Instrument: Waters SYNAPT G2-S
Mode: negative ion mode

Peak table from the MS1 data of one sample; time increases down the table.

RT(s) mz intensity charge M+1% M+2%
135 367.215 1.7e2 - - -
135 308.197 1.4e2 - - -
135 325.130 1.1e2 - - -
138 218.983 3.2e2 - - -
138 173.082 3.2e2 - - -
138 275.090 2.1e2 - - -
138 206.010 1.7e2 - - -
138 371.243 1.5e2 - - -
138 229.090 1.5e2 - - -
138 341.140 1.1e2 - - -
141 223.119 2.0e2 - - -
141 327.254 2.0e2 - - -
141 214.018 1.8e2 - - -
141 433.332 1.2e2 - - -
144 178.949 2.3e2 - - -
144 100.926 2.0e2 - - -
144 329.195 1.7e2 - - -
144 441.299 1.6e2 - - -
144 145.050 1.4e2 - - -
144 503.321 9.4e1 - - -
149 131.012 3.6e2 - - -
149 805.406 3.2e2 - - -
149 327.264 1.8e2 - - -
149 138.103 1.6e2 - - -
149 378.154 1.1e2 - - -
152 963.649 2.4e2 - - -
152 554.266 1.6e2 - - -
152 297.019 1.4e2 - - -
152 144.982 1.4e2 - - -
152 285.170 1.4e2 - - -
155 270.208 2.9e2 - - -
155 156.894 1.7e2 - - -
155 431.189 1.5e2 - - -
155 209.049 1.2e2 - - -
155 347.118 1.2e2 - - -
158 277.143 2.2e2 - - -
158 283.154 1.7e2 - - -
158 365.234 1.4e2 - - -
161 333.136 3.6e2 - - -
161 791.496 3.2e2 - - -
161 384.159 3.0e2 - - -
161 385.193 3.0e2 - - -
161 440.187 2.4e2 - - -
161 477.324 2.4e2 - - -
161 167.105 2.3e2 - - -
161 401.123 2.2e2 - - -
161 839.483 2.1e2 - - -
161 267.147 2.1e2 - - -
161 354.149 2.0e2 - - -
161 238.072 1.8e2 - - -
161 263.165 1.7e2 - - -
161 301.165 1.6e2 - - -
161 354.217 1.6e2 - - -
161 101.981 1.4e2 - - -
161 389.196 1.4e2 - - -
161 235.063 1.4e2 - - -
161 179.880 1.2e2 - - -
164 323.220 4.1e2 - - -
164 343.212 3.2e2 - - -
164 269.213 2.7e2 - - -
164 384.162 2.5e2 - - -
164 293.140 2.5e2 - - -
164 353.163 2.5e2 - - -
164 716.480 2.4e2 - - -
164 497.334 2.2e2 - - -
164 223.134 2.0e2 - - -
164 171.103 2.0e2 - - -
164 237.080 2.0e2 - - -
164 169.087 1.9e2 - - -
164 295.184 1.7e2 - - -
164 263.131 1.5e2 - - -
164 371.244 1.4e2 - - -
164 151.040 1.4e2 - - -
164 519.371 1.3e2 - - -
167 1063.644 3.8e2 - - -
167 962.651 3.3e2 - - -
167 942.643 2.6e2 - - -
167 322.213 2.4e2 - - -
167 128.929 1.9e2 - - -
167 455.141 1.6e2 - - -
167 251.166 1.4e2 - - -
167 154.014 1.2e2 - - -
170 185.082 2.2e2 - - -
170 382.176 1.8e2 - - -
170 950.687 1.6e2 - - -
170 612.310 1.6e2 - - -
173 118.924 2.4e2 - - -
173 217.111 2.4e2 - - -
173 114.936 2.3e2 - - -
173 186.113 1.6e2 - - -
178 967.662 2.9e2 - - -
178 304.913 2.4e2 - - -
178 354.210 1.4e2 - - -
178 308.152 1.4e2 - - -
178 377.161 1.4e2 - - -
178 179.883 1.4e2 - - -
178 474.285 1.3e2 - - -
178 182.874 1.3e2 - - -
178 167.036 1.2e2 - - -
181 259.036 2.8e2 - - -
